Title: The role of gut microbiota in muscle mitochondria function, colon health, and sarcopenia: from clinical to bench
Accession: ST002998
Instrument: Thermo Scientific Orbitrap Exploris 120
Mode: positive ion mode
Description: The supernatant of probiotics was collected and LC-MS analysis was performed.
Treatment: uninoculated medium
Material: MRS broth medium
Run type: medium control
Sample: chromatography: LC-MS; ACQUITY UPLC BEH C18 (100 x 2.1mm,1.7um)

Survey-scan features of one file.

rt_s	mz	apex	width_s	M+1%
147	528.7	6.4e6	5	-
147	784.5	4.6e6	5	-
147	407.2	2.4e6	5	-
147	829.5	1.7e6	6	-
147	199.1	1.2e6	7	-
147	697.4	8.1e5	5	-
147	743.9	5.8e5	6	-
147	89.4	5.2e6	6	-
147	91.8	3.3e6	5	-
147	837.0	2.2e6	6	47
147	94.3	2.1e6	4	-
147	415.2	1.1e6	3	-
147	340.2	8.6e5	13	-
147	210.1	7.3e5	3	-
148	872.5	1.8e6	3	-
148	551.3	1.6e6	4	-
148	391.2	1.6e6	4	-
149	109.1	6.0e6	4	9
149	293.2	2.3e6	4	-
149	457.3	9.4e5	3	-
149	815.5	8.5e5	6	-
149	873.0	7.8e5	10	-
149	127.1	4.2e6	9	-
149	287.2	2.8e6	3	-
149	915.5	2.3e6	3	-
149	238.1	1.9e6	4	-
149	859.0	9.7e5	5	-
149	746.9	5.8e5	5	-
150	218.1	5.3e6	7	-
150	269.2	1.8e6	3	-
150	216.1	1.3e6	9	-
150	329.2	7.0e5	4	-
150	246.2	7.0e5	7	-
150	173.1	5.7e5	6	-
151	276.1	2.5e6	3	-
151	116.1	9.5e5	17	-
151	787.9	1.5e6	7	-
151	766.4	6.2e5	6	-
152	439.3	7.9e6	6	25
152	253.1	5.3e6	4	-
152	831.5	2.9e6	5	25
152	853.5	2.8e6	7	33
152	787.4	2.5e6	4	37
152	809.4	2.3e6	5	32
152	828.5	2.3e6	5	-
152	817.4	2.2e6	4	-
152	809.9	2.2e6	5	-
152	817.9	1.7e6	5	-
152	795.4	1.6e6	7	-
152	765.9	1.5e6	6	-
152	429.3	1.4e6	7	-
152	795.9	1.3e6	4	-
152	862.0	1.3e6	5	-
152	773.4	1.2e6	6	-
152	391.2	1.1e6	6	-
152	751.4	9.8e5	5	-
152	91.9	7.6e5	3	-
152	859.5	7.5e5	5	-
152	185.1	5.1e5	13	-
153	385.2	2.6e6	7	-
153	99.1	2.1e6	5	-
153	789.4	1.5e6	3	-
153	345.1	1.1e6	4	-
153	832.0	2.2e6	7	-
153	427.2	1.8e6	3	-
153	872.5	1.8e6	5	-
153	839.9	1.7e6	4	-
153	861.5	1.4e6	5	-
153	839.4	1.2e6	7	-
153	894.5	1.2e6	5	-
153	258.1	7.8e5	5	-
153	180.1	7.7e5	10	-
153	236.1	6.2e5	5	-
153	186.1	6.2e5	6	-
154	182.1	5.6e6	4	10
154	227.1	4.7e6	3	-
154	875.5	2.1e6	3	33
154	854.0	1.9e6	5	-
154	876.0	1.8e6	3	-
154	269.2	1.6e6	3	-
154	790.4	1.6e6	6	41
154	898.0	1.4e6	6	-
154	905.5	1.3e6	5	41
154	239.1	9.1e5	8	-
155	872.0	4.4e6	11	-
155	288.2	4.1e6	3	-
155	174.1	3.8e6	4	-
155	244.1	2.8e6	4	-
155	359.2	2.7e6	7	24
155	194.2	1.9e6	4	-
155	413.3	1.9e6	4	-
155	897.5	1.6e6	5	51
155	268.1	1.3e6	6	-
155	906.0	1.2e6	5	-
155	883.5	1.1e6	3	73
155	94.3	1.1e6	3	-
155	178.1	9.8e5	5	-
155	179.1	9.1e5	2	-
155	426.2	6.1e5	3	-
155	660.1	6.7e6	7	-
155	415.2	4.1e6	4	20
155	660.4	3.7e6	7	-
155	274.2	3.6e6	3	-
155	674.7	3.4e6	7	-
155	581.4	3.3e6	3	-
155	675.1	2.8e6	6	-
155	310.2	2.4e6	3	-
155	689.1	2.3e6	7	-
155	627.3	2.2e6	8	-
155	884.0	1.7e6	3	-
155	689.8	1.5e6	6	-
155	920.0	1.3e6	3	-
155	193.1	1.2e6	7	-
155	919.5	1.1e6	6	49
155	320.2	8.9e5	3	-
155	806.5	8.6e5	3	-
155	99.2	7.6e5	9	-
155	903.0	6.5e5	5	-
155	949.5	6.4e5	3	-
155	881.0	6.4e5	6	-
155	296.2	6.2e5	8	-
155	101.6	5.9e5	7	-
155	336.2	5.3e5	7	-
156	659.7	7.9e6	7	21
156	959.1	6.5e6	5	20
156	958.6	6.3e6	4	45
156	645.7	6.0e6	7	-
156	674.4	4.6e6	7	24
156	187.1	3.8e6	3	-
156	689.4	3.2e6	10	-
156	980.6	3.0e6	6	58
156	981.1	2.9e6	7	32
156	399.3	2.8e6	5	20
156	540.3	2.0e6	5	-
156	703.8	1.8e6	7	33
156	704.1	1.6e6	6	-
156	378.2	1.2e6	5	-
156	389.2	1.2e6	7	-
156	718.8	1.1e6	5	-
156	421.2	1.1e6	4	-
156	718.4	1.0e6	7	41
156	719.1	1.0e6	3	-
156	1024.6	9.9e5	6	67
156	733.4	9.7e5	3	-
156	301.2	9.7e5	2	-
156	464.3	8.7e5	9	39
156	714.4	8.5e5	6	-
156	411.2	6.5e5	7	-
156	473.3	5.9e5	11	-
156	514.3	5.7e5	3	-
156	71.7	5.4e5	6	-
156	248.1	5.1e5	11	-
157	254.1	3.7e6	3	-
157	304.2	2.6e6	5	16
157	338.2	2.4e6	3	-
157	742.4	1.7e6	4	-
157	1002.6	1.7e6	7	66
157	72.1	1.7e6	4	-
157	277.1	1.6e6	9	-
157	326.2	1.5e6	5	-
157	774.4	1.3e6	3	-
157	382.2	1.3e6	4	-
157	403.3	9.4e5	3	-
157	377.2	9.4e5	7	-
157	311.2	9.3e5	4	-
157	165.1	8.9e5	4	-
157	444.3	8.2e5	4	-
157	298.1	7.6e5	2	-
157	1046.6	6.3e5	6	-
157	425.2	6.2e5	4	-
157	328.2	7.9e6	3	18
157	259.2	6.9e6	3	14
157	149.1	5.4e6	3	-
157	458.2	5.1e6	3	29
157	153.1	3.9e6	3	-
157	103.1	2.0e6	3	15
157	139.1	2.0e6	5	-
157	279.1	1.9e6	3	-
157	241.1	1.9e6	7	-
157	251.1	1.9e6	3	-
157	457.2	1.6e6	8	-
157	270.1	1.1e6	5	-
157	315.1	1.1e6	3	-
157	273.2	1.0e6	7	-
157	312.2	9.4e5	3	-
157	313.1	8.7e5	3	-
157	365.1	8.6e5	3	-
157	733.1	8.5e5	6	-
157	293.1	8.5e5	4	-
157	489.3	7.5e5	9	-
157	272.2	7.4e5	3	-
157	207.1	7.1e5	5	-
157	509.3	7.1e5	3	-
157	484.3	6.8e5	3	-
157	299.2	5.9e5	5	-
157	456.3	5.4e5	7	-
157	85.1	5.3e5	3	-
157	1047.1	5.2e5	5	-
158	74.1	4.8e6	3	-
158	262.1	2.5e6	3	-
158	267.1	6.1e5	3	-
158	107.0	5.6e5	3	-
159	1003.1	1.9e6	7	-
159	324.2	1.8e6	3	-
159	292.1	1.7e6	3	-
159	490.3	1.5e6	4	-
159	704.4	1.4e6	7	-
159	172.1	1.2e6	3	-
159	1025.1	1.2e6	6	-
159	690.1	1.1e6	7	-
159	466.2	1.0e6	7	24
159	512.3	7.5e5	6	-
159	433.2	6.5e5	3	-
159	95.1	3.1e6	3	-
159	242.1	2.6e6	6	-
159	314.2	2.2e6	4	-
160	232.2	7.6e6	3	-
160	567.2	6.1e6	3	25
160	319.1	4.1e6	3	-
160	146.1	2.6e6	3	-
160	700.4	2.5e6	3	-
160	297.2	2.0e6	3	-
160	625.4	2.0e6	3	-
160	488.2	1.8e6	3	-
160	159.1	1.5e6	3	-
160	413.2	1.4e6	3	-
160	335.1	1.4e6	3	-
160	409.2	1.2e6	4	-
160	605.1	1.2e6	3	-
160	170.1	1.0e6	3	-
160	633.4	9.7e5	3	-
160	316.1	8.6e5	5	-
160	201.1	7.7e5	7	-
160	428.2	7.6e5	2	-
161	589.2	6.7e6	3	22
161	496.3	6.6e6	5	23
161	135.1	3.4e6	4	-
161	322.1	3.1e6	4	-
161	283.1	2.3e6	3	-
161	518.3	2.2e6	6	33
161	498.2	2.1e6	3	27
161	89.1	1.1e6	4	-
161	661.4	7.1e5	4	48
161	147.1	5.5e5	5	-
161	779.4	5.2e5	5	-
161	175.1	5.2e6	9	-
161	363.2	3.9e6	3	13
161	294.1	3.0e6	3	16
161	243.1	2.7e6	3	12
161	265.1	2.3e6	3	-
161	373.2	2.0e6	3	-
161	226.1	1.4e6	3	-
161	442.3	1.1e6	3	-
161	177.1	9.1e5	3	-
161	281.1	7.1e5	5	-
161	472.3	5.6e5	2	-
162	358.2	4.5e6	3	-
162	765.5	1.2e6	3	50
162	208.1	1.2e6	3	-
162	268.1	1.2e6	3	-
162	334.2	1.1e6	3	-
162	275.1	9.7e5	3	-
162	384.2	8.9e5	3	-
162	690.4	8.4e5	4	-
162	375.2	7.6e5	3	-
162	431.2	7.2e5	3	-
162	562.3	7.1e5	3	26
162	389.2	6.0e5	4	-
163	252.1	5.6e6	3	-
163	461.3	3.4e6	3	20
163	253.1	2.1e6	3	-
163	407.2	1.2e6	5	-
163	423.2	7.7e5	3	-
163	300.2	5.8e5	9	-
163	823.5	5.3e5	7	44
163	402.2	6.9e6	3	19
163	330.2	6.6e6	3	6
163	280.1	1.7e6	3	-
163	548.3	9.1e5	3	-
163	451.2	5.7e5	3	-
164	446.3	5.8e6	3	22
164	330.1	3.6e6	5	11
164	153.1	1.9e6	4	11
164	371.2	1.6e6	5	21
164	345.2	1.5e6	7	-
164	761.0	1.1e6	4	22
164	312.2	8.0e5	3	-
164	693.7	6.0e5	5	-
164	936.6	5.5e5	4	-
164	664.4	5.5e5	4	-
165	490.3	4.0e6	3	-
165	723.1	8.8e5	8	-
165	723.4	8.7e5	9	-
165	738.9	8.6e5	3	-
165	708.8	7.3e5	5	-
165	893.0	6.9e5	4	-
165	723.8	5.6e5	7	-
165	352.2	4.4e6	3	17
165	140.1	3.3e6	4	-
165	534.3	3.1e6	3	23
165	469.3	2.0e6	3	-
165	156.0	1.4e6	5	-
165	738.1	8.3e5	9	-
165	694.1	8.0e5	4	-
165	679.4	6.4e5	5	-
165	709.1	5.9e5	9	-
166	491.3	2.2e6	3	29
166	578.3	2.1e6	3	-
166	379.2	1.7e6	4	21
166	622.4	1.5e6	4	29
166	504.3	1.5e6	3	-
166	273.1	1.4e6	5	-
166	708.4	8.6e5	6	32
166	737.8	8.0e5	9	-
166	262.1	7.7e5	3	-
166	425.2	6.8e5	4	-
167	387.3	3.2e6	5	18
167	220.1	2.8e6	11	-
167	391.2	1.8e6	2	-
167	344.2	7.4e5	3	-
167	647.4	5.9e5	3	43
167	666.4	5.7e5	5	-
167	209.1	5.6e5	5	-
167	252.1	2.2e6	2	-
167	342.1	9.8e5	3	-
167	292.2	8.7e5	2	-
167	695.1	6.7e5	3	-
168	279.1	6.2e6	8	16
168	176.1	2.1e6	5	-
168	148.1	1.9e6	3	-
168	695.4	8.6e5	7	-
168	301.1	7.1e5	3	-
168	305.1	6.5e5	3	-
169	177.1	3.6e6	3	-
169	552.3	2.6e6	5	-
169	724.4	1.7e6	3	31
169	70.1	1.5e6	8	-
169	710.1	1.1e6	5	-
169	568.3	1.1e6	4	-
169	725.1	1.0e6	4	-
169	274.2	1.0e6	7	-
169	709.8	1.0e6	4	-
169	457.2	7.6e5	3	-
169	710.4	6.9e5	3	-
169	368.2	6.9e5	3	-
169	827.0	5.6e5	3	-
169	754.1	2.9e6	3	-
169	753.8	2.6e6	3	33
169	739.1	2.2e6	3	33
169	739.5	2.1e6	4	-
169	754.5	1.9e6	4	-
169	589.3	1.9e6	2	40
169	739.8	1.6e6	3	-
169	724.8	1.5e6	3	-
169	283.1	1.3e6	3	-
169	767.5	1.2e6	7	-
169	781.8	1.2e6	5	-
169	782.1	1.1e6	7	-
169	194.2	1.0e6	5	-
169	752.8	9.6e5	5	-
169	767.1	9.1e5	8	-
169	752.4	8.2e5	9	52
169	1078.1	6.0e5	3	-
169	1100.2	5.7e5	3	-
169	1121.7	5.5e5	3	-
169	848.5	5.5e5	6	-
169	1122.2	5.2e5	3	-
170	130.1	4.4e6	8	6
170	783.5	3.4e6	3	19
170	768.8	3.0e6	4	-
170	768.5	2.9e6	4	37
170	783.1	2.8e6	3	41
170	783.8	2.4e6	3	-
170	769.1	2.1e6	4	-
170	112.1	1.2e6	9	-
170	796.8	1.2e6	6	-
170	711.4	1.1e6	3	-
170	203.1	7.9e5	6	-
170	767.8	7.8e5	5	-
170	195.1	7.4e5	4	-
170	753.1	6.8e5	9	-
170	275.1	6.6e5	3	-
170	618.3	6.5e5	5	-
170	574.3	6.0e5	5	-
170	125.1	5.5e5	4	-
171	798.2	4.0e6	3	13
171	797.8	3.0e6	4	36
171	798.5	2.3e6	4	-
171	690.4	2.1e6	2	45
171	303.1	1.4e6	4	-
171	796.5	1.0e6	5	58
171	225.1	9.0e5	4	-
171	797.1	8.8e5	5	-
171	825.8	8.3e5	6	-
171	811.8	8.2e5	5	-
171	840.8	7.4e5	7	-
171	266.1	6.7e6	3	10
171	827.5	3.9e6	4	16
171	812.8	3.5e6	3	-
171	812.5	2.9e6	3	47
